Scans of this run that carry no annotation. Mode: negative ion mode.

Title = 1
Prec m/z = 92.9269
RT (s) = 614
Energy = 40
92.9271 100,
62.6772 44

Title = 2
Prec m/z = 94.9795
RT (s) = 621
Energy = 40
76.9689 100,
94.9794 39,
75.3704 4,
56.7370 4,
61.7980 4,
67.2948 3

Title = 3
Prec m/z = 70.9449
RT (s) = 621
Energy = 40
62.9492 100,
53.5889 97,
68.8505 90,
50.9717 80

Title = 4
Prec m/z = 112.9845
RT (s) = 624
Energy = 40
68.9946 100,
100.5667 10,
92.9641 9,
106.8453 8,
54.5632 7,
56.5679 7,
109.3546 7,
75.6671 7,
59.1355 6

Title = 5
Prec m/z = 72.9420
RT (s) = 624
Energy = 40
68.1957 100,
52.2408 98,
56.0991 96,
63.8723 92,
56.1654 91,
55.2603 91,
59.5784 86,
66.4202 86,
64.9217 85,
52.2110 82,
54.6735 81,
51.3095 81,
55.4622 80,
64.7295 80,
66.2047 79,
58.4557 78,
70.5182 78,
52.0207 74

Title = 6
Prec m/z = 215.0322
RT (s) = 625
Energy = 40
102.3501 100,
146.7348 89,
115.4466 87,
66.0737 82,
86.3879 82,
54.4456 79

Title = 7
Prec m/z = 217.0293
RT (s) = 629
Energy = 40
157.1293 100,
97.7617 71,
99.1129 69,
75.0117 67,
56.5670 67,
50.4063 65,
110.6747 65,
71.5309 60,
86.5927 60

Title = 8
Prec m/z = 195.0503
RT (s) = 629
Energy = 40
195.0502 100,
75.0076 75,
177.0400 32,
59.0127 21,
129.0182 16,
89.0233 11,
159.0291 9,
72.9921 9,
71.0127 7,
87.0075 6

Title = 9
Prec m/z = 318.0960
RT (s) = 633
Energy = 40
217.0615 100,
217.0359 35,
308.3296 22,
126.9686 19,
60.9087 18,
186.9956 17,
146.0633 17

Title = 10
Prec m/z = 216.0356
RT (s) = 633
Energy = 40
65.7378 100,
186.9967 99,
133.8171 99,
76.7298 88,
81.8238 83,
61.0672 83,
117.0463 78

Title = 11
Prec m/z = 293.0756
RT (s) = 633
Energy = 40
217.4805 100,
217.4540 79,
279.3418 32,
52.6214 27,
61.2006 25,
108.5390 23

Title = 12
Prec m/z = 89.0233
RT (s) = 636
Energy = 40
89.0230 100,
51.3138 53,
61.2332 44

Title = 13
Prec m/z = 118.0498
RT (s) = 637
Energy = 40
74.0236 100,
72.0080 56,
118.0499 16,
115.4439 7,
100.5663 6,
56.5675 6

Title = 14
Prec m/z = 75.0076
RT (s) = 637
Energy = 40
54.7329 100,
50.9800 91,
66.3500 89,
54.0222 83,
51.5213 83,
50.0048 82,
57.2142 80,
67.0634 78,
51.3246 78,
71.8433 78,
50.7639 77,
66.9174 76,
61.7998 75,
67.6354 75,
53.1874 75,
72.4342 74,
57.5419 74,
55.4850 74

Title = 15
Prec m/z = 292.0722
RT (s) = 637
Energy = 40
217.4674 100,
100.5633 22,
101.6843 21,
59.6897 20,
130.1643 19,
275.6922 18,
127.3512 18,
119.7519 18,
79.6086 18,
78.2943 16,
116.2282 16,
167.4655 16

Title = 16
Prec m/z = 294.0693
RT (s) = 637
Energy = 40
192.0566 100,
50.9549 84,
214.9759 84,
64.9755 83,
78.0738 79

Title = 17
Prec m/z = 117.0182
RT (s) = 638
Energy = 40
73.0283 100,
115.4400 21,
59.0416 19,
98.7500 19,
66.1964 18,
56.5454 17,
52.2621 15

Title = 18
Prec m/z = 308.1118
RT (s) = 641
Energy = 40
217.2054 100,
217.2317 70,
53.2570 23,
123.7092 21,
76.5617 20

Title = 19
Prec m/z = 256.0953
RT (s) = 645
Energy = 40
223.3782 100,
98.4349 45,
51.0630 43,
145.8002 42,
218.7104 42,
70.1528 42,
56.5852 37,
74.7757 36,
52.7761 36

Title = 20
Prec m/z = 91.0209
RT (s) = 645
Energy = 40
74.9895 100,
59.9660 26,
78.8179 15,
60.9319 15,
51.4548 13,
83.4551 12

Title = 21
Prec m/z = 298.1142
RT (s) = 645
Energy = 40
217.3993 100,
157.1288 22,
226.2740 17,
84.1092 13,
50.8002 13,
94.4476 12,
53.2033 12,
50.6935 12,
80.6980 11

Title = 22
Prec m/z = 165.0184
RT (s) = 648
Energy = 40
121.0285 100,
165.0184 9,
119.9063 6,
108.0927 5,
126.1660 5,
71.9707 5

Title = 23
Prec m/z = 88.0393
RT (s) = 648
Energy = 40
88.0391 100,
57.5480 70,
78.3452 66,
85.9577 63,
53.5928 60

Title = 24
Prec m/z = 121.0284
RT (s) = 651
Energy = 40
121.0284 100

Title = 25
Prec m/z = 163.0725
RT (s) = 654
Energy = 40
163.0724 100,
145.0486 34,
100.0555 29,
145.0602 9,
118.0791 8

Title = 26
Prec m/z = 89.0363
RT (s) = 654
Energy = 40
89.0364 100,
59.0126 33,
58.9637 19

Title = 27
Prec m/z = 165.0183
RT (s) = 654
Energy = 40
122.0315 100,
79.9563 38,
157.1303 25,
121.0285 23,
143.0850 22,
81.0024 22,
101.8506 20

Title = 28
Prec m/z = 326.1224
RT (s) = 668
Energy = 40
216.9438 100,
226.2659 19,
186.9895 16,
50.9689 13

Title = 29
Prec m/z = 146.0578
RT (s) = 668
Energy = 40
111.0400 100,
129.0510 71,
91.3154 71,
56.3919 68,
102.4370 64,
80.2252 63,
100.7363 59,
76.5573 57

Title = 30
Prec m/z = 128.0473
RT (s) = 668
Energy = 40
128.0473 100,
56.5657 53,
125.3783 49,
116.1875 49,
67.1825 49,
54.4806 46,
65.2480 45

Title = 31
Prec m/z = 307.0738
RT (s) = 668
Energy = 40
219.5838 100,
115.4467 24,
168.4938 21,
62.9388 20,
239.2298 20,
98.1763 19

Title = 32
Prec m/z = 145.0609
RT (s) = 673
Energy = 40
127.0498 100,
63.6075 63,
100.5676 60,
75.4503 57,
136.0856 56,
139.4332 56,
132.0613 56,
55.5790 53

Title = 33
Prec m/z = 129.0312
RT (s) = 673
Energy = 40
129.0308 100,
88.3867 60,
100.5637 60,
78.2947 58,
57.4060 57,
50.4204 46

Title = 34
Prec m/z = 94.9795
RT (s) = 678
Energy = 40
78.9579 100,
51.3059 7,
88.3827 7

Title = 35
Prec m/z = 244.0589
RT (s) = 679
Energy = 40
219.4998 100,
219.4759 46,
194.8903 28,
56.5896 24,
125.4719 24,
85.7468 22,
97.5022 19

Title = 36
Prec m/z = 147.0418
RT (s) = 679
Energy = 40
104.0552 100,
130.0346 69,
96.2846 22,
88.3863 22,
58.4048 22,
64.7367 21,
66.9424 20

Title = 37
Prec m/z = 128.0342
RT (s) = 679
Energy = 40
128.0341 100,
115.4450 43,
122.8524 39,
50.8645 38,
79.3526 35,
66.2094 34

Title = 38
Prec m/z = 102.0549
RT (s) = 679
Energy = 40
102.0553 100,
62.6762 80,
59.8797 75,
55.6681 70,
52.9824 70,
66.1771 69,
57.2373 67

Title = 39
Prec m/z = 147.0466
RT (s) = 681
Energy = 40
103.0519 100,
129.0311 45,
100.5603 2,
79.3856 2,
105.2141 2,
56.5467 2,
96.5967 2,
100.5675 2

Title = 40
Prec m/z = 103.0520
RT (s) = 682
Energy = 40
103.0521 100,
69.4801 35,
66.1143 35,
62.6543 33,
89.9966 31,
50.2585 30

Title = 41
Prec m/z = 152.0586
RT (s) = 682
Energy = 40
107.0653 100,
134.0480 62,
152.0588 46,
78.9580 24,
96.9688 14,
88.0396 11,
66.0362 7

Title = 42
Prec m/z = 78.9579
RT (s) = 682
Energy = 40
78.9578 100,
69.8328 9,
52.9481 7,
56.5670 6

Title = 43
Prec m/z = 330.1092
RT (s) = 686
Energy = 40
216.9211 100,
216.8945 81,
207.0953 27,
279.3471 24,
226.2730 23,
96.9246 21

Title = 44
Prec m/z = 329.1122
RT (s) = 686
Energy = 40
220.7597 100,
75.0428 34,
280.3376 34,
279.3374 33,
106.9698 29,
52.9138 28

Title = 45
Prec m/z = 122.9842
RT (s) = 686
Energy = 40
78.9579 100,
56.5481 6,
100.5643 6,
50.8583 5,
99.0993 5

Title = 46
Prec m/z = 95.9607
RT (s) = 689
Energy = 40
78.9579 100,
77.9685 10,
95.9606 5

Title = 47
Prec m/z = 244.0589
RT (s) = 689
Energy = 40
126.8405 100,
133.8835 97,
120.0465 87,
157.1322 86,
196.0104 83

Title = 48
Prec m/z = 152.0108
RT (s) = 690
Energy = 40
78.9580 100,
107.0652 71,
134.0482 54,
96.9685 53,
54.0745 9

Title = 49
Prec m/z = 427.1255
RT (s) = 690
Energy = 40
215.8049 100,
215.7786 85,
133.8863 22,
226.2706 22,
157.8302 18,
97.0670 17,
315.8444 17,
78.8873 15

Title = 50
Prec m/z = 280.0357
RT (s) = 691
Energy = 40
217.7323 100,
81.7341 19,
69.8369 16,
88.3878 15,
93.2219 15,
51.3267 14,
96.2547 14,
70.5317 13

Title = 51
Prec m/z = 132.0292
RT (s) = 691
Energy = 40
88.0393 100,
132.0294 27,
71.0127 22,
62.9599 15,
78.9970 14

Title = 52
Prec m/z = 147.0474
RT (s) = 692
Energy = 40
103.0520 100,
129.0310 50,
133.8848 4,
132.1204 3,
76.8985 3

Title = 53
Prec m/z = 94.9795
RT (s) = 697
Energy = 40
76.9689 100,
94.9795 48

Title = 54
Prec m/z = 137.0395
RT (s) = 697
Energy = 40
92.0464 100,
137.0396 27,
119.0162 19,
74.0228 16,
70.9534 7,
128.8746 6,
122.9701 6,
83.0021 5,
76.9798 5,
66.0864 5

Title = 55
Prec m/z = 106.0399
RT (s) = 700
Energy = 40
106.0395 100,
88.3859 71,
74.3294 68,
57.4495 60,
83.7653 58,
55.8840 58,
79.3055 56

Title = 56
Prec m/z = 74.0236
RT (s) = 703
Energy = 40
74.0237 100,
52.8614 100,
51.3092 99,
51.2919 86,
69.5041 85

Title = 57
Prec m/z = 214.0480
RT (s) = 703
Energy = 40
78.9579 100,
214.0475 69,
140.0108 55,
152.9950 17,
186.9969 9

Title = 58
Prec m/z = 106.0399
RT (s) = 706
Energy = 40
65.0133 100,
101.1244 29,
51.5714 26,
81.1927 25

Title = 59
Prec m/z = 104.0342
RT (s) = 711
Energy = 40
74.0236 100,
72.0079 41,
104.0343 22,
86.9709 3

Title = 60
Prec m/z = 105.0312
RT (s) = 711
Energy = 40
75.0206 100,
73.0049 43,
105.0313 26

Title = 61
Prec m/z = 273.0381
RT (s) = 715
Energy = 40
219.5648 100,
118.0410 32,
146.1277 29,
100.5649 28,
94.8301 27,
69.4880 26,
129.7228 25,
76.3880 25

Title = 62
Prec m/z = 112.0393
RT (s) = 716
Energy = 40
73.9737 100,
68.0495 97,
67.2789 93

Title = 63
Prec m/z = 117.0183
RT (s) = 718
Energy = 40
73.0283 100,
62.6798 14,
115.4464 11,
52.5720 10,
59.4453 9

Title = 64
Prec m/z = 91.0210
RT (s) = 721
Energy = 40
74.9896 100,
59.9661 22,
56.6612 8

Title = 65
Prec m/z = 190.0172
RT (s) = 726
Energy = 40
112.0396 100,
133.8847 62,
68.0493 61,
157.1373 60,
153.2027 40

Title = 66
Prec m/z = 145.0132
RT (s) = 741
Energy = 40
115.4461 100,
101.0234 96,
117.0178 89,
98.8250 86,
74.5922 86,
51.0557 85,
120.3879 79

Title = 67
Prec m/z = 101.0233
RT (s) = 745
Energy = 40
87.2818 100,
64.0820 90,
57.1060 86

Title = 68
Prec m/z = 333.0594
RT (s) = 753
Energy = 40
216.8381 100,
333.0567 15,
279.3380 15,
260.2198 13,
226.2657 12,
183.9699 12,
60.9415 11,
56.9949 10

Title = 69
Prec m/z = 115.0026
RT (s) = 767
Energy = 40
56.5486 100,
71.0128 88

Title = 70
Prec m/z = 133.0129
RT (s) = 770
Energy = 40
116.0066 100,
72.0161 79,
99.1722 49,
107.7318 45,
74.8624 44,
61.9883 39,
51.3086 38

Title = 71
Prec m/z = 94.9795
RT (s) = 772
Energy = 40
76.9689 100,
94.9796 49

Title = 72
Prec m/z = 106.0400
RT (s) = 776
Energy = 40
106.0400 100,
94.8778 65,
51.2920 55

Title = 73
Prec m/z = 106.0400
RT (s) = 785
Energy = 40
65.0133 100,
62.7802 32,
55.5014 30,
83.7201 27

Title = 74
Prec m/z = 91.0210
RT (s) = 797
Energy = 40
74.9896 100,
59.9661 31,
91.0211 18,
75.9608 14

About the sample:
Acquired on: Thermo Q Exactive Orbitrap
Preparation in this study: DMEM plus 10% FBS, with or without 0.2 mM hydrogen peroxide for 30 min, frozen, extracted with methanol plus amino acid internal standards, dried, reconstituted. ZIC-pHILIC column, Q Exactive Orbitrap.
Material: DMEM with 10% fetal bovine serum
Treatment: untreated
Run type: medium control
Run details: group: NT; chromatography: HILIC; SeQuant ZIC-pHILIC 5um polymer, 150x2.1mm
Dataset: Identifying a tryptophan derivative in hydrogen peroxide-treated cell culture medium
